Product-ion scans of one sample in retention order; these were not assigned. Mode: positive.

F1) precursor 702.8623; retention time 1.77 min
m/z 90.9769 10 / 158.9637 16 / 226.9509 100 / 294.9383 6 / 362.9256 18 / 430.9126 4

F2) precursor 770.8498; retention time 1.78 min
m/z 90.9770 10 / 158.9638 15 / 226.9510 100 / 294.9382 6 / 362.9257 24 / 430.9134 10

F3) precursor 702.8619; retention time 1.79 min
m/z 90.9772 7 / 158.9639 17 / 226.9510 100 / 294.9386 5 / 362.9261 16 / 430.9103 4

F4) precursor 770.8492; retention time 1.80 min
m/z 90.9774 10 / 158.9638 11 / 183.9916 3 / 226.9510 100 / 233.1944 3 / 294.9382 7 / 362.9254 25 / 410.7133 3 / 430.9119 13 / 466.9086 3

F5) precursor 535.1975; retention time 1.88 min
m/z 87.0555 12 / 88.0397 3 / 133.0607 100 / 295.0108 10 / 312.0128 5 / 313.0208 14 / 355.0320 4

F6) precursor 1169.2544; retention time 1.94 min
m/z 139.0387 12 / 247.0595 33 / 259.0599 15 / 287.0544 100 / 289.0695 13 / 407.0739 11 / 425.0852 15 / 533.1065 27 / 575.1158 14 / 711.1345 15

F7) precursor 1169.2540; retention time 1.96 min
m/z 247.0595 31 / 259.0594 15 / 287.0545 100 / 289.0702 13 / 407.0759 13 / 425.0853 18 / 533.1074 25 / 575.1161 15 / 711.1323 16 / 729.1444 14

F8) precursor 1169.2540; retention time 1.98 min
m/z 247.0595 34 / 259.0598 13 / 287.0543 100 / 289.0701 12 / 407.0750 13 / 425.0855 16 / 533.1063 21 / 575.1177 13 / 711.1309 13 / 729.1453 13

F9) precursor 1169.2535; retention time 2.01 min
m/z 139.0387 13 / 247.0594 32 / 259.0595 14 / 287.0543 100 / 407.0754 15 / 425.0856 16 / 533.1072 21 / 575.1174 13 / 711.1339 12 / 729.1418 11

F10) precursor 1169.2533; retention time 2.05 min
m/z 139.0386 13 / 247.0595 35 / 259.0598 14 / 287.0542 100 / 289.0697 13 / 407.0747 13 / 425.0865 13 / 533.1061 23 / 711.1307 15 / 729.1439 14

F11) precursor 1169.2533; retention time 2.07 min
m/z 139.0389 13 / 247.0595 33 / 259.0596 19 / 287.0544 100 / 289.0703 12 / 425.0850 18 / 533.1060 24 / 575.1154 14 / 695.1420 12 / 711.1340 16

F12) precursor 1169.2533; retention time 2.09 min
m/z 139.0388 16 / 247.0594 31 / 259.0595 16 / 287.0543 100 / 407.0732 12 / 425.0854 17 / 533.1077 22 / 575.1180 13 / 711.1323 14 / 729.1464 11

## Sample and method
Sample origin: Laurus nobilis
MS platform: Orbitrap Fusion
Setting: botanical garden, adult live plants
Material: stem
Study: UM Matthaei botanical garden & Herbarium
